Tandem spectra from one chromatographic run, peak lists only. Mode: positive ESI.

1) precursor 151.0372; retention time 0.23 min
mz,intensity
105.0053,100
123.0156,78
86.9949,56
118.0372,43
100.0265,39
128.0213,29
146.0313,20
82.0163,18
87.9952,11
96.9900,10
110.0102,9
106.0055,8
124.0174,8
125.0134,5
107.0023,5
147.0328,4
101.0279,4

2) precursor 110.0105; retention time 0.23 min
mz,intensity
105.0050,100
86.9951,46
106.0059,7
82.0164,7
96.9884,7
100.0268,6

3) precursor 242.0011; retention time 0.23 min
mz,intensity
162.9950,100
218.9862,54
190.9899,45
153.0104,27
144.9855,21
135.0039,12
200.9745,11
163.9987,10
181.0056,9
164.9950,9
84.9605,5
155.0058,5
126.9763,5
128.9717,5
105.0063,4
182.9649,4
191.9944,4
219.9877,4

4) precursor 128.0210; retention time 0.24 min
mz,intensity
105.0050,100
86.9939,45
123.0146,45
100.0261,37
84.0825,22
118.0351,16
112.1157,13
88.9925,9
128.0197,6
96.9910,5
87.9938,5
107.0010,5
125.0087,4

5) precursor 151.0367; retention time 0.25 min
mz,intensity
105.0054,100
86.9947,71
123.0158,61
118.0378,35
146.0329,31
100.0275,25
82.0162,24
128.0227,18
96.9896,15
110.0134,14
101.0276,9
114.9900,8
125.0157,7
83.0149,6
130.0169,6
148.0319,6
109.0805,6
88.9931,5
87.9947,5
87.9835,5

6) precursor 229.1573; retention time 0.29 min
mz,intensity
229.1575,100
142.0889,56
96.0825,17
114.0580,10
116.0731,7
143.0930,4
114.0928,3

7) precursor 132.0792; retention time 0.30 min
mz,intensity
90.0572,100
132.0793,67
87.0581,16
114.0680,7
87.0820,5

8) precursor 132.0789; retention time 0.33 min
mz,intensity
90.0572,100
132.0791,76
87.0576,14
114.0684,5
86.0986,5

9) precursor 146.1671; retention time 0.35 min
mz,intensity
84.0470,100
84.0828,32
87.0465,29
112.1131,17
85.0305,13
130.0556,12
86.0657,10
88.0483,8
123.0150,6
131.0546,6
85.0870,6
110.0095,5
85.0460,4
112.0774,4

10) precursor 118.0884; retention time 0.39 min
mz,intensity
118.0883,100
100.1145,24
101.1120,4

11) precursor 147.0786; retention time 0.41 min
mz,intensity
84.0469,100
130.0515,21
84.0831,11

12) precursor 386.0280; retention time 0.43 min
mz,intensity
88.0228,100
134.0277,51
137.0518,42
119.0372,36
175.0036,36
110.0383,36
136.0644,31
120.0819,31
98.9866,30
386.0229,28
184.0087,27
250.9775,26
123.0519,26
252.1392,23
199.9935,18
124.0586,18
166.0632,17
128.0183,15
144.0590,15
191.0423,15
252.0800,15
252.0333,15

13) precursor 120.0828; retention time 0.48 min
mz,intensity
120.0826,100
103.0561,95
93.0740,27
105.0455,22
77.0441,16
91.0586,16
95.0524,8
80.0490,8
79.0570,7
77.0158,7
103.0187,7
93.0497,6
106.0505,5

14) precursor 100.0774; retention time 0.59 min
mz,intensity
100.0778,100
82.0587,6

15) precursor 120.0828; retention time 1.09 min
mz,intensity
103.0564,100
120.0837,54
105.0443,25
104.0614,15
91.0562,15
93.0723,9
80.0466,6
110.0623,6
77.0419,5

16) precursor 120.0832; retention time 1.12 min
mz,intensity
103.0561,100
120.0815,69
105.0448,20
91.0560,11

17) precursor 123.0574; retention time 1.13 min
mz,intensity
123.0580,100
80.0515,56
96.0471,21
78.0371,13

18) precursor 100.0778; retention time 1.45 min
mz,intensity
100.0765,100
82.0645,23

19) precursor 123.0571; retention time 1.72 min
mz,intensity
123.0567,100
80.0520,65
96.0485,13
78.0369,9
106.0295,4

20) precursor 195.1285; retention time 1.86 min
mz,intensity
107.0517,100
135.0479,33
190.9561,27
74.9775,19
81.0379,15
99.0470,15
88.9556,14
106.0681,14
134.0959,14
153.0180,13
101.9972,13
165.0688,12
80.0516,10
120.9121,9

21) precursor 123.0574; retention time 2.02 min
mz,intensity
123.0574,100
80.0513,61
96.0472,19

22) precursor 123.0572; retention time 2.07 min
mz,intensity
123.0569,100
80.0513,58
96.0476,20
78.0374,9
106.0326,4
97.0501,3
105.0396,3
106.0473,3

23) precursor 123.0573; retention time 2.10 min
mz,intensity
123.0578,100
80.0519,53
96.0477,12
78.0337,5
106.0288,3
79.0458,2

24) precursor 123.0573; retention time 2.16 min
mz,intensity
123.0570,100
80.0518,44
96.0451,16
78.0349,4
106.0274,3

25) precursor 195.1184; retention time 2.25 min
mz,intensity
135.0444,100
107.0505,49
136.0478,22
105.0462,10
92.0487,8
150.9561,8
107.0792,8
137.0505,8
152.1102,8
109.0608,7
195.1169,7
95.0499,6
150.0564,6
150.1264,6
100.0260,5
84.9615,5
98.0598,5

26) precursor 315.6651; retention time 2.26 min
mz,intensity
86.0618,100
86.0995,73
143.0836,18
84.0850,17
143.1218,17
273.1216,16
197.1031,15
112.0877,15
95.0645,14
84.0480,12
111.0791,9
110.0714,9
134.0475,9
129.1053,8
136.0626,8
175.1239,8
170.1344,8
93.0465,7
171.0750,7
216.1374,7
193.1411,7
88.0791,6

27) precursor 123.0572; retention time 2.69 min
mz,intensity
123.0564,100
80.0512,82
96.0500,10
106.0303,6

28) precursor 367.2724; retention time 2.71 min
mz,intensity
156.1407,100
183.1516,63
85.0687,22
184.1517,13
153.0579,7
146.1046,6
83.0865,5
161.1332,5
231.1562,4

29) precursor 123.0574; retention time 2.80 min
mz,intensity
123.0568,100
80.0520,62
96.0459,17
97.0457,7
78.0335,5

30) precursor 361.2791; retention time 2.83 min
mz,intensity
85.0306,100
361.2785,11
144.1042,5
84.0822,4

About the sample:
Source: Mus musculus
Instrument: maXis
Study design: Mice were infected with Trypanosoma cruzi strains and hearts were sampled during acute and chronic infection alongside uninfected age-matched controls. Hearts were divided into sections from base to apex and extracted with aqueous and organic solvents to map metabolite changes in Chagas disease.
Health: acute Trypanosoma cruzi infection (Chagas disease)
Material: heart tissue
Dataset: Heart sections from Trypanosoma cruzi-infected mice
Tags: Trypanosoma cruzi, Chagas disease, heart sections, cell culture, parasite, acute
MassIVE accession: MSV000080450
